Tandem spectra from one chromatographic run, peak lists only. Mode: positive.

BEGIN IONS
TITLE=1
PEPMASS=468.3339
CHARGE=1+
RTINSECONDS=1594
294.3150 51
295.3183 44
296.3218 100
312.3255 11
313.3286 11
314.3321 29
393.2961 3
394.2976 9
450.3244 5
468.3368 3
END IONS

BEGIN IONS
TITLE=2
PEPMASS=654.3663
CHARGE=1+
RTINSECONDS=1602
195.0501 2
291.0230 2
510.4041 3
511.4831 11
569.3109 4
573.4188 4
580.4737 2
593.2670 5
594.4263 3
595.4944 3
596.7054 3
609.6801 2
613.7719 3
624.0453 2
636.5680 7
637.3817 100
638.0068 3
END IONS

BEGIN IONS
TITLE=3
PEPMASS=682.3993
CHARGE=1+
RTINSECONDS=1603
133.0860 3
165.0305 3
297.1231 3
353.1868 38
525.2142 8
581.2789 54
637.3399 100
END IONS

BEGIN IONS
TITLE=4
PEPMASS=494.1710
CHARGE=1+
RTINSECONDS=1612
123.0299 2
181.8640 2
184.1783 5
213.1042 6
265.2869 3
301.2637 4
307.7143 2
321.3808 3
322.3493 3
325.2824 2
330.3666 3
334.2262 2
338.3394 4
339.4060 12
346.4084 3
350.3032 3
358.9745 2
364.6523 6
392.3804 3
403.4769 4
409.0515 4
419.3340 4
421.3963 5
431.3428 9
433.4672 8
436.4231 16
448.3427 9
449.5339 5
451.3471 7
459.4332 3
464.5199 3
466.3838 3
474.7666 9
475.4748 49
476.4788 100
477.3686 18
END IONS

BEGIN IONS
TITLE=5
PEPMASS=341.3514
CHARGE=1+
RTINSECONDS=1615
91.9741 5
128.9533 62
138.9098 6
191.0592 7
234.9165 13
243.1745 6
248.2903 7
255.2860 9
259.9488 6
271.2818 21
305.3200 6
323.3136 10
324.9858 82
325.9860 37
341.3541 100
END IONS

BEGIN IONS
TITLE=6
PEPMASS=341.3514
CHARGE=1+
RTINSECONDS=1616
123.0760 6
154.9710 8
177.0395 6
177.9935 8
193.1159 11
201.1618 7
209.0753 8
211.1900 6
215.1323 9
219.1907 10
227.1958 6
229.2056 7
239.2051 11
243.2456 19
247.1737 8
253.1142 8
255.2541 9
259.1760 12
265.2680 7
268.2809 13
269.3192 12
270.1913 16
281.1935 36
285.2704 10
289.1900 8
295.1792 13
299.2802 28
300.2181 6
305.3032 5
306.3781 10
309.2635 8
313.3275 36
323.3457 95
324.3331 100
325.1511 78
326.0519 33
END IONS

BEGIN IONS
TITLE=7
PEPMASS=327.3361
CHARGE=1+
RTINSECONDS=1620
98.9315 2
109.0802 3
114.1541 3
123.1519 4
164.1297 3
174.9664 12
189.2049 2
197.1537 4
208.0904 3
215.1982 3
217.2193 2
219.2591 4
221.1728 6
223.9804 3
227.2300 3
239.2453 3
243.1400 38
244.2947 3
249.2740 7
250.9951 66
255.2217 20
257.2517 5
264.2118 2
267.1931 12
271.3169 8
281.1945 9
282.3084 6
292.1784 5
296.2596 6
298.3353 4
299.3723 36
300.2974 3
308.2491 3
309.3151 100
310.3087 71
311.2477 4
END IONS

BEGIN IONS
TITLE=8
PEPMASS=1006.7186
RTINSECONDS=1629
231.2494 21
241.1480 27
273.1935 32
277.1275 100
291.1457 80
295.1970 84
309.3036 24
333.2240 33
351.2613 73
365.2402 37
459.1445 23
461.4827 22
489.3455 20
499.3926 22
517.4846 58
531.4680 19
533.3875 25
535.4152 31
543.5444 23
545.4493 25
549.4427 19
561.3271 16
567.6607 18
573.6354 24
623.6106 39
627.5970 49
641.5427 45
645.6056 60
659.5289 41
663.6064 27
677.6887 22
807.5704 30
867.8441 17
917.7102 38
988.9276 32
989.7498 59
END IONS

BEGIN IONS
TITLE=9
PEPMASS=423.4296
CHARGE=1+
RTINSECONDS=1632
123.1608 2
140.0100 100
141.0831 4
350.4274 3
363.1848 4
367.4261 3
377.1200 3
405.3665 31
406.4052 7
END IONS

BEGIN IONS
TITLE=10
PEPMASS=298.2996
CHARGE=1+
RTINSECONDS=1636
199.2437 2
214.2467 2
228.2852 2
242.2715 3
261.2638 4
262.2965 3
263.2828 48
280.3279 9
281.3175 100
END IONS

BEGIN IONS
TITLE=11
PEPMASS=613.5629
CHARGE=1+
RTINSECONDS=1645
140.0875 6
267.3121 5
280.8970 9
282.0894 6
283.3011 5
334.2924 4
343.2524 5
355.2217 7
356.1972 12
357.1698 18
358.2281 7
440.3846 7
460.5200 8
469.4295 5
475.4972 11
491.4938 4
501.4627 8
502.5258 28
504.4763 5
528.4097 6
529.2998 8
540.3812 10
542.6537 4
550.9630 7
553.7554 5
554.5267 5
555.4385 13
557.5713 10
568.5752 4
571.4421 8
577.5364 5
591.8683 4
595.5161 31
596.6352 100
597.6557 10
599.7999 8
END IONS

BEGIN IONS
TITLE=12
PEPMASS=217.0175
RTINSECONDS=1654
69.0946 3
109.1297 2
111.0476 21
115.0282 7
128.9948 11
130.1027 7
133.1759 6
134.9930 7
137.0003 3
147.0026 16
149.0896 3
155.0088 100
155.8106 3
157.0798 61
158.0676 9
161.1152 17
173.0374 77
175.0582 14
176.0233 6
183.1380 4
189.1519 44
193.0007 2
199.0867 91
200.2479 21
END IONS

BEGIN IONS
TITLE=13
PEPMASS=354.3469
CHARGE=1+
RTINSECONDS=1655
95.0911 4
102.9510 42
109.1271 3
116.0878 3
151.1711 4
175.0444 25
207.1016 3
226.2511 3
229.1189 4
242.1487 3
267.0329 6
270.1304 2
276.3224 3
280.0683 4
282.3477 3
284.9310 5
286.3411 3
293.2127 5
294.3160 5
295.2779 12
296.2884 7
297.3251 3
299.3200 5
310.3531 2
313.2756 2
318.2711 8
326.3704 64
336.3500 100
337.3396 26
END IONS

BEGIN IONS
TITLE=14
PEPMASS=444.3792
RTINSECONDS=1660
141.0224 5
160.0772 6
163.0858 5
175.9943 5
177.0709 6
192.1648 5
194.1097 5
195.0771 8
220.1255 5
223.1344 13
229.0674 7
240.1942 5
281.2599 5
297.3315 6
311.3665 28
313.1960 6
325.3987 9
337.3352 9
341.2474 6
343.3685 5
355.2900 5
356.2116 7
368.4214 6
369.2906 9
381.4576 16
384.6535 7
385.4064 11
386.3433 20
387.2027 9
388.2074 49
399.3805 15
402.3830 7
408.7116 7
426.4396 100
427.3979 49
429.0472 84
END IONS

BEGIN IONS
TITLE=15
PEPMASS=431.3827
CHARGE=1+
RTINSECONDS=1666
91.9782 3
98.9836 100
109.1017 3
123.1157 5
128.9529 6
147.0648 3
149.0444 6
205.2456 4
208.9526 21
210.9495 11
303.2451 4
311.2925 4
312.2970 18
343.0143 18
361.0245 9
372.3019 4
END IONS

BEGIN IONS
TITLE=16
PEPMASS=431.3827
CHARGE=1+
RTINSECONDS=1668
95.0571 3
107.0345 3
131.0487 3
149.0216 5
163.0533 11
173.0829 23
175.1557 6
181.1230 9
191.1285 6
193.2273 12
198.1153 15
209.1208 14
211.0479 9
226.1345 11
227.2299 15
228.1622 49
243.1617 4
244.1443 100
244.9896 6
273.2038 4
302.3045 3
303.2901 6
311.2350 5
312.3743 9
318.9422 19
320.9925 36
340.6597 5
343.0544 15
344.1857 4
371.2592 3
373.2119 3
374.3333 3
375.2121 7
385.4021 4
386.4196 5
413.3577 22
END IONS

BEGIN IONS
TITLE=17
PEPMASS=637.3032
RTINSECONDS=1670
393.0846 6
525.1785 24
581.2407 100
637.3030 95
END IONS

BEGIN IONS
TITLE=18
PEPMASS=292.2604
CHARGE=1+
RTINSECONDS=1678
95.0843 7
106.9068 7
106.9615 4
109.1013 10
115.8761 4
128.9531 31
165.1750 4
206.9767 13
228.1686 4
252.0679 5
274.1780 8
274.2625 9
292.2601 100
END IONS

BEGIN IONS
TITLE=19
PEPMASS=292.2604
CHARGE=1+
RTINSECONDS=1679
81.0339 4
95.0126 11
110.1245 8
114.0214 4
123.1544 4
137.1000 7
139.0809 3
142.1118 3
149.0590 6
157.1706 3
162.0038 5
163.1937 9
164.9886 8
167.0240 9
173.0889 4
179.1912 4
181.1489 9
191.1468 25
194.2149 7
207.0466 21
208.1293 13
209.2166 13
210.2152 4
214.2617 5
219.2762 7
223.2500 8
229.1826 6
233.2836 5
235.2248 13
236.1873 10
249.2095 10
250.2101 11
257.2241 4
274.2158 100
275.1161 74
276.0307 5
END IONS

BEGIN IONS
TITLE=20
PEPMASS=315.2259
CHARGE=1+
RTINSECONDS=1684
97.1006 1
117.0694 1
296.3306 35
297.3340 34
315.2263 100
END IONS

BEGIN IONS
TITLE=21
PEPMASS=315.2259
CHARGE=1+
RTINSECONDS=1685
259.2875 2
297.3393 100
298.2065 5
END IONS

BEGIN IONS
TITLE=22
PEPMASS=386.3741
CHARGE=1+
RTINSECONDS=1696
218.1606 2
313.3800 2
326.1328 5
330.1996 3
331.1780 4
368.4193 100
369.3857 31
END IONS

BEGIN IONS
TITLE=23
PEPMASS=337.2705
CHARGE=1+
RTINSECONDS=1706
95.0851 7
97.1006 5
109.1008 8
111.1171 3
123.1165 5
137.1321 4
245.0975 2
276.1254 2
307.2798 6
319.3008 3
323.2746 2
337.2713 100
END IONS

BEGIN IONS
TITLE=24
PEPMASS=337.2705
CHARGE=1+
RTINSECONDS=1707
80.9403 6
85.0602 4
95.0578 11
109.1023 4
111.0264 3
113.0260 5
115.0050 3
123.0675 6
125.0485 4
137.1599 5
141.1513 4
149.1413 3
151.1296 10
165.0984 10
179.1226 7
184.2245 3
207.0531 5
209.1046 5
211.2384 4
221.2062 5
225.2674 9
237.2188 6
249.1345 4
253.2108 7
263.1754 6
277.1808 23
279.1534 9
281.2967 22
283.2423 4
291.2834 4
301.3033 10
307.3423 100
308.2301 4
309.2208 8
319.3643 98
320.3002 13
END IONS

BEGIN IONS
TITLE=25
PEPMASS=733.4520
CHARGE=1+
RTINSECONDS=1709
183.9645 94
185.0457 18
335.1977 11
431.2728 20
446.3324 21
465.4846 9
473.3160 11
479.5582 23
508.1968 22
547.3875 11
561.6193 13
573.4031 14
576.5227 17
589.6722 12
591.4487 15
592.4561 18
601.4886 38
604.6754 18
645.9097 15
648.4261 39
649.2969 19
651.5269 14
659.6777 15
670.8284 29
672.9686 55
673.8506 31
674.4802 16
676.2758 10
689.2227 49
690.1870 14
697.6198 21
698.5192 17
701.8521 19
705.8246 10
715.6324 100
716.5685 67
END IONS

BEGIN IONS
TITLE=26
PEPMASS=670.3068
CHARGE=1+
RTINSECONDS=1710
281.2261 2
298.1892 2
330.2191 3
444.9448 2
447.3052 3
480.3034 3
529.5493 3
585.3029 11
586.1310 3
610.5892 4
611.7111 4
612.6704 6
614.3575 11
626.3785 3
634.5101 2
652.5415 13
653.3495 100
END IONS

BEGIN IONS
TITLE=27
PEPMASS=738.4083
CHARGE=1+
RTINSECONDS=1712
213.0467 3
530.2461 3
532.3110 3
548.2936 100
549.3145 16
653.1738 3
720.5017 10
721.5063 4
END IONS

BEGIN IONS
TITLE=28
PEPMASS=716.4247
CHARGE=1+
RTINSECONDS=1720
164.9507 2
179.0726 4
184.0972 4
189.1536 2
191.0674 11
207.0880 65
285.1953 10
383.2993 3
410.1823 100
452.2125 3
466.3975 2
508.4203 11
510.4238 3
545.4276 4
546.2708 4
547.2693 6
548.2688 29
565.5161 2
592.5758 2
603.5991 3
604.4717 10
608.1687 2
631.5150 2
646.7364 3
655.6971 4
657.9839 4
659.1011 6
660.3858 36
680.5458 3
698.5203 11
699.5828 14
END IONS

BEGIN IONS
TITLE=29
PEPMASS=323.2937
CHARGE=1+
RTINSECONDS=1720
95.0851 78
97.1008 26
109.1009 96
111.1167 26
113.0592 36
121.1009 11
123.0805 27
123.1165 96
127.0749 15
128.9539 13
135.1169 13
137.0961 21
137.1321 69
141.0907 15
149.1326 13
151.1115 23
151.1480 47
155.1065 25
165.1268 11
165.1633 33
179.1425 15
179.1790 16
183.1373 12
193.1581 17
193.1953 16
197.1517 19
221.1885 14
221.2273 11
239.2012 14
245.0942 18
264.0025 10
277.2881 17
287.2733 16
305.2817 33
306.2863 19
323.2897 100
END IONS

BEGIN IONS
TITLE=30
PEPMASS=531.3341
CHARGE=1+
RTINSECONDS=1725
122.0969 13
209.1075 6
283.3319 4
292.3571 3
301.2739 4
321.7210 5
331.3967 4
343.1481 5
370.3898 6
374.1206 4
379.3558 4
381.2255 4
410.2413 14
423.3280 5
439.4235 4
443.3902 3
445.6850 14
446.3783 6
447.2467 5
448.9749 4
453.0518 4
455.0468 5
457.2456 5
468.2719 4
469.2669 6
471.5552 13
472.3409 11
473.4376 8
485.5514 10
486.5327 4
489.4362 21
495.5276 10
499.7565 5
513.3924 100
514.3116 27
515.1426 5
END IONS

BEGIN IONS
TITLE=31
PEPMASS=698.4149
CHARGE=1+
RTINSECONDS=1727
191.1760 3
452.2118 15
506.4174 2
508.3549 29
586.4660 9
600.5662 3
642.4230 100
680.6605 2
681.6677 4
END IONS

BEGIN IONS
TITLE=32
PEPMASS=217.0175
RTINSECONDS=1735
87.0888 6
94.9638 6
111.0395 8
129.0492 7
130.0783 7
134.9318 3
143.0651 2
147.1008 11
155.0463 60
155.8789 4
157.0708 58
157.9756 9
173.0156 54
175.0900 6
175.9542 17
187.0956 3
189.1324 6
199.0561 100
199.9841 7
END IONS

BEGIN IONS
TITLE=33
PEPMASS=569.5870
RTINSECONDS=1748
128.9525 2
164.9202 2
284.2939 50
285.2974 100
286.3008 54
END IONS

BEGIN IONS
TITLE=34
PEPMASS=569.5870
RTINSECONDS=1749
284.2696 53
285.2539 100
286.2390 53
END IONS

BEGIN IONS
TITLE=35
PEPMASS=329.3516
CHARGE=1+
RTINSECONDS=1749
97.1342 6
98.9837 100
128.9529 23
174.9932 8
175.0761 15
185.0326 8
189.1251 10
220.8163 7
226.8855 21
232.0345 8
255.1183 10
299.3126 27
301.3293 49
302.1692 8
311.3115 18
END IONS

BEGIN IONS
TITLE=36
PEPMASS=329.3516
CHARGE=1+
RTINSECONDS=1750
121.0930 3
135.0768 4
136.9641 7
149.1608 3
161.1021 5
163.0618 5
169.1768 3
174.9715 17
177.0434 4
183.0552 5
189.2306 5
195.0604 7
199.1122 4
200.9684 3
203.1329 6
209.0781 8
210.2594 3
241.1240 3
245.1271 7
250.9856 38
252.3123 6
253.0360 73
254.0701 8
255.1160 15
268.1812 3
269.1815 13
270.0902 5
273.1552 21
274.2148 3
284.0888 10
287.2554 6
297.2695 4
301.3294 100
311.2909 81
312.3667 30
313.2686 3
END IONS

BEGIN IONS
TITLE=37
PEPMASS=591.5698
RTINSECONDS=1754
151.8356 3
184.0545 3
198.2209 2
280.0573 2
284.3277 5
306.2264 56
307.2589 100
308.3246 59
309.2553 2
363.2703 2
446.2051 2
459.3329 3
461.4335 3
465.2240 3
474.8567 3
503.4958 7
505.4208 3
506.5468 5
507.3578 5
517.4435 3
531.4730 6
532.2170 3
533.4357 9
534.3013 2
536.5606 2
545.5291 2
547.0757 3
547.8006 6
548.4934 2
555.6356 3
573.4945 25
574.5481 19
575.3791 5
582.8910 4
END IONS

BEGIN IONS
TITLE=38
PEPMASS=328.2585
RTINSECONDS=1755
97.1004 1
111.1169 1
282.3140 1
298.3095 4
300.3255 12
310.3095 7
328.2579 100
END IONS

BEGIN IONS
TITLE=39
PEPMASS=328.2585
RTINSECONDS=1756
251.0398 4
252.9661 5
273.1734 2
298.2845 8
300.3326 100
310.3046 51
311.2190 6
END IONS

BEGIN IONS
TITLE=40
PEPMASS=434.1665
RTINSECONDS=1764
163.1350 5
181.1146 3
210.8812 3
237.0276 32
241.1158 2
253.1852 2
318.2636 2
320.8965 7
322.2583 3
322.9834 16
323.8524 3
324.8689 5
328.3272 7
350.0160 5
373.3824 3
374.1914 4
375.3852 3
376.3715 8
377.3897 3
378.3265 5
385.0826 100
389.3074 5
391.1911 3
398.3304 3
415.4591 9
416.3808 26
417.1613 38
END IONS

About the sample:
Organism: Homo sapiens
Acquired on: LTQ Orbitrap Velos
Time: 12 hours
Material: Calu-3 2B4 cells
Method: lipidomics, positive mode
Treatment: MERS-CoV delta16 mutant infection
Project: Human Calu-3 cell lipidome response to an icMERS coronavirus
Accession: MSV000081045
